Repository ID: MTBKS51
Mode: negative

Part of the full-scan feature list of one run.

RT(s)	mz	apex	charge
533	103.922	2.0e1	-
533	145.932	1.7e1	-
533	112.989	4.1e0	-
533	162.988	8.2e0	-
533	118.990	8.1e0	-
533	206.833	6.1e0	-
533	126.878	4.1e0	-
534	100.932	3.0e1	-
534	447.132	1.3e1	-
534	136.891	1.1e1	-
534	168.842	5.1e0	-
534	161.863	6.1e0	-
534	170.871	5.1e0	-
534	225.891	3.0e0	-
535	160.849	1.1e1	-
535	270.864	7.3e0	-
535	112.984	8.1e0	-
536	134.892	2.0e1	-
536	145.929	1.5e1	-
536	144.923	2.0e1	-
536	162.981	1.3e1	-
537	146.942	1.5e1	-
537	100.935	2.5e1	-
537	146.937	2.2e1	-
537	512.021	2.0e1	-
537	172.833	1.1e1	-
538	178.976	1.5e1	-
538	118.994	8.7e0	-
538	520.060	3.4e1	-
539	645.039	7.0e0	-
539	114.936	1.5e1	-
539	522.063	1.1e1	-
539	123.899	5.1e0	-
540	137.008	3.2e1	-
540	630.021	1.0e1	-
540	118.934	9.8e0	-
541	145.930	1.7e1	-
541	693.348	1.3e1	-
541	114.941	1.2e1	-
541	161.857	1.0e1	-
542	100.932	2.9e1	-
542	125.875	2.3e1	-
542	502.099	1.5e1	-
542	134.986	1.0e1	-
542	125.928	1.5e1	-
542	585.019	1.3e1	-
542	128.933	5.1e0	-
543	174.874	1.2e1	-
543	206.975	1.9e1	-
543	405.278	8.1e0	-
544	127.877	1.4e1	-
544	122.895	9.1e0	-
544	178.977	9.1e0	-
544	127.871	1.7e1	-
544	232.040	3.0e0	-
545	183.012	1.1e1	-
545	187.848	1.1e1	-
545	580.053	8.1e0	-
545	205.843	6.1e0	-
545	200.862	5.1e0	-
545	162.983	1.6e1	-
545	188.843	8.0e0	-
545	220.144	3.0e0	-
546	293.175	3.0e1	-
546	160.839	1.3e1	-
546	217.859	1.0e1	-
546	112.988	7.5e0	-
547	178.981	1.3e1	-
547	162.843	1.2e1	-
547	215.866	7.1e0	-
547	521.066	6.4e0	-
548	134.898	2.1e1	-
548	648.022	1.1e1	-
548	170.837	7.1e0	-
548	199.802	5.1e0	-
549	103.919	1.4e1	-
549	118.929	1.3e1	-
549	125.871	2.4e1	-
549	144.925	1.4e1	-
550	531.086	4.5e1	-
550	187.851	9.1e0	-
550	122.894	6.8e0	-
550	157.867	6.1e0	-
551	647.331	2.8e1	1
551	693.337	8.1e0	-
552	125.931	1.6e1	-
552	134.894	1.8e1	-
553	117.926	2.5e1	-
553	118.933	8.1e0	-
553	134.982	7.1e0	-
553	160.842	7.1e0	-
553	151.875	5.1e0	-
554	136.902	1.0e1	-
554	187.977	7.1e0	-
554	125.879	2.4e1	-
554	144.925	1.8e1	-
554	163.862	7.1e0	-
555	134.988	1.1e1	-
555	162.838	1.1e1	-
555	217.866	1.0e1	-
555	129.865	5.0e0	-
556	647.009	1.7e1	-
556	101.937	1.5e1	-
556	141.867	8.1e0	-
557	174.878	1.9e1	-
557	236.111	1.8e1	-
557	112.981	9.1e0	-
557	676.001	6.0e0	-
557	127.941	5.1e0	-
557	102.950	2.8e1	-
558	293.169	1.4e1	-
558	195.815	5.1e0	-
558	137.008	2.9e1	-
559	520.061	1.6e1	-
559	502.087	7.1e0	-
559	272.792	7.1e0	-
559	145.932	1.7e1	-
560	216.855	9.3e0	-
560	216.861	7.1e0	-
561	103.918	1.2e1	-
561	178.983	9.1e0	-
561	114.934	1.3e1	-
561	122.894	5.1e0	-
562	183.015	1.3e1	-
562	137.009	3.4e1	-
562	146.941	1.6e1	-
562	174.873	1.3e1	-
562	103.925	1.1e1	-
562	187.978	6.1e0	-
563	136.892	9.3e0	-
563	125.875	3.1e1	-
563	122.894	5.1e0	-
564	118.930	8.1e0	-
565	647.341	1.4e1	-
565	153.872	7.1e0	-
566	368.979	4.3e1	-
566	171.876	6.1e0	-
566	127.871	2.5e1	-
567	134.897	2.1e1	-
567	145.932	1.4e1	-
567	178.980	9.1e0	-
567	114.940	1.3e1	-
568	236.109	1.3e1	-
568	339.196	7.1e0	-
568	236.104	1.8e1	-
569	221.156	1.4e1	-
569	168.987	1.1e1	-
569	118.990	6.9e0	-
570	146.937	2.0e1	-
570	174.874	1.1e1	-
570	136.894	9.8e0	-
571	176.865	6.1e0	-
571	137.009	2.9e1	-
571	206.971	1.9e1	-
571	162.835	1.0e1	-
571	153.869	6.7e0	-
571	123.907	5.9e0	-
572	134.987	1.2e1	-
572	183.011	9.1e0	-
572	125.928	2.2e1	-
572	162.982	1.6e1	-
573	161.867	1.0e1	-
573	132.905	3.0e0	-
574	125.876	3.6e1	-
574	117.929	3.5e1	-
574	100.933	3.1e1	-
574	262.867	8.1e0	-
575	126.936	6.1e0	-
575	112.984	1.0e1	-
576	172.858	1.4e1	-
576	103.924	1.2e1	-
577	150.917	5.1e0	-
577	253.796	3.0e0	-
578	117.925	2.7e1	-
578	157.868	5.7e0	-
579	137.009	4.3e1	-
579	163.863	9.8e0	-
579	218.870	7.8e0	-
579	113.929	6.1e0	-
579	145.931	1.5e1	-
580	163.911	4.1e0	-
581	127.872	2.1e1	-
581	163.855	8.1e0	-
581	118.997	1.2e1	-
581	137.899	7.1e0	-
581	157.859	6.0e0	-
581	128.926	5.6e0	-
582	102.949	2.9e1	-
583	178.976	1.0e1	-
583	101.940	1.1e1	-
583	122.895	7.1e0	-
586	102.952	3.0e1	-
586	307.849	6.1e0	-
586	151.875	6.1e0	-
586	171.880	1.1e1	-
586	129.874	7.1e0	-
587	197.815	1.0e1	-
588	134.986	1.2e1	-
589	103.923	1.9e1	-
589	162.839	1.3e1	-
589	114.940	1.2e1	-
590	378.767	5.1e0	-
591	173.873	1.7e1	-
591	585.193	1.5e1	-
591	144.928	9.7e0	-
591	218.873	1.7e1	-
591	189.863	8.5e0	-
592	521.267	1.4e1	-
592	207.835	8.1e0	-
592	168.844	7.1e0	-
592	190.927	6.5e0	-
592	135.899	1.1e1	-
592	730.083	4.1e0	-
593	137.896	7.1e0	-
593	174.878	1.8e1	-
593	159.871	8.7e0	-
593	530.117	7.1e0	-
594	112.986	1.0e1	-
594	250.187	1.0e1	-
594	118.930	8.5e0	-
594	155.871	8.1e0	-
595	122.898	7.1e0	-
595	125.932	1.7e1	-
595	199.854	1.3e1	-
595	405.270	8.1e0	-
596	584.198	1.4e1	-
596	585.207	1.3e1	-
596	178.978	1.1e1	-
597	137.009	3.3e1	-
597	134.989	1.1e1	-
597	584.190	1.2e1	-
598	162.838	1.7e1	-
598	183.016	1.6e1	-
599	486.278	1.9e1	-
599	172.861	1.3e1	-
599	157.862	6.1e0	-
599	144.917	1.3e1	-
600	100.934	3.1e1	-
600	141.868	6.1e0	-
600	160.844	1.7e1	-
601	134.897	2.3e1	-
602	218.870	9.1e0	-
602	112.988	8.1e0	-
602	114.938	1.2e1	-
602	159.869	9.1e0	-
603	145.930	1.1e1	-
603	586.194	4.1e0	-
603	774.288	1.4e1	-
606	249.189	3.0e1	-
606	162.840	1.5e1	-
606	101.935	1.4e1	-
606	207.842	9.0e0	-
606	102.950	3.5e1	-
606	677.370	1.2e1	-
607	713.348	7.1e0	-
607	774.273	1.4e1	-
607	168.843	1.1e1	-
608	272.791	1.1e1	-
608	161.866	1.0e1	-
608	198.869	6.7e0	-
608	187.854	1.2e1	-
608	141.865	9.1e0	-
609	649.288	1.5e1	-
609	125.929	2.3e1	-
610	134.898	2.2e1	-
610	459.215	1.1e1	-
610	195.818	8.3e0	-
610	174.826	6.1e0	-
610	158.940	4.1e0	-
610	485.283	3.6e1	-
610	122.900	6.1e0	-
611	217.864	1.0e1	-
611	112.984	9.1e0	-
611	199.804	5.1e0	-
611	155.871	5.1e0	-
612	145.933	1.9e1	-
612	180.890	5.7e0	-
612	127.937	5.1e0	-
613	206.974	1.8e1	-
613	134.985	9.4e0	-
613	170.869	5.9e0	-
613	209.834	4.1e0	-
613	173.872	1.7e1	-
613	114.932	1.4e1	-
613	118.991	5.8e0	-
614	584.206	1.1e1	-
614	200.851	5.9e0	-
615	531.286	3.8e1	-
615	161.866	1.0e1	-
616	103.920	1.6e1	-
616	118.931	1.2e1	-
616	205.842	1.0e1	-
616	272.789	8.1e0	-
616	164.846	6.8e0	-
616	585.192	5.1e0	-
616	532.291	1.3e1	-
616	250.196	6.1e0	-
617	137.009	3.1e1	-
617	676.365	2.4e1	-
617	112.987	1.1e1	-
617	270.871	4.1e0	-
618	102.951	2.7e1	-
618	144.925	1.8e1	-
618	676.365	2.4e1	-
618	134.893	1.9e1	-
620	531.279	3.6e1	-
620	162.839	1.7e1	-
620	197.813	1.6e1	-
620	159.869	1.3e1	-
621	125.876	3.3e1	-
621	722.377	1.6e1	-
621	164.840	7.1e0	-
621	173.875	1.7e1	-
622	134.897	3.0e1	-
622	486.291	1.3e1	-
622	183.012	1.1e1	-
622	125.871	3.3e1	-
622	125.927	1.7e1	-
622	112.992	8.1e0	-
622	215.870	8.1e0	-
623	145.937	1.1e1	-
623	114.935	1.9e1	-
623	199.856	1.1e1	-
623	168.835	8.0e0	-
624	100.932	3.4e1	-
625	137.009	3.3e1	-
625	136.890	1.1e1	-
625	129.866	7.1e0	-
626	206.977	1.8e1	-
626	103.923	1.4e1	-
626	207.836	1.1e1	-
626	287.784	7.1e0	-
627	146.936	1.4e1	-
627	178.978	1.0e1	-
627	153.871	7.7e0	-
627	339.208	7.1e0	-
628	205.843	1.3e1	-
628	112.985	1.2e1	-
628	157.864	7.1e0	-
628	123.903	6.7e0	-
628	174.874	1.7e1	-
628	134.989	1.0e1	-
628	502.297	6.1e0	-
629	170.827	1.1e1	-
629	159.870	1.0e1	-
629	178.981	1.0e1	-
629	122.895	6.1e0	-
630	104.931	7.1e0	-
630	160.841	1.8e1	-
630	206.982	1.6e1	-
630	135.902	1.0e1	-
631	101.933	1.1e1	-
631	161.853	8.7e0	-
631	103.917	8.4e0	-
631	562.313	6.1e0	-
632	145.929	1.5e1	-
632	102.948	2.8e1	-
632	146.943	1.5e1	-
632	159.874	1.1e1	-
632	118.925	8.1e0	-
633	569.239	5.0e0	-
633	195.814	1.5e1	-
633	197.809	1.4e1	-
634	168.841	1.0e1	-
634	287.788	8.1e0	-
634	122.900	8.1e0	-
634	160.845	2.5e1	-
635	677.360	6.1e0	-
635	164.836	8.0e0	-
635	179.849	6.1e0	-
636	205.839	1.2e1	-
636	118.996	9.1e0	-
636	163.845	8.1e0	-
636	711.338	8.1e0	-
636	113.929	7.1e0	-
636	722.363	2.0e1	-
636	143.862	5.1e0	-
637	676.379	2.6e1	-
637	146.937	1.7e1	-
637	145.925	1.0e1	-
637	721.369	3.6e1	-
637	127.872	3.0e1	-
637	183.013	1.2e1	-
637	649.302	7.1e0	-
638	136.895	1.3e1	-
638	118.931	1.1e1	-
638	125.927	1.7e1	-
638	195.814	1.4e1	-
638	174.830	8.1e0	-
639	217.868	1.6e1	-
639	103.924	1.2e1	-
639	145.934	1.1e1	-
639	134.986	9.5e0	-
640	206.975	1.8e1	-
640	178.978	1.3e1	-
640	126.877	7.1e0	-
641	137.009	3.2e1	-
641	101.933	9.9e0	-
641	101.949	4.5e0	-
643	134.896	2.9e1	-
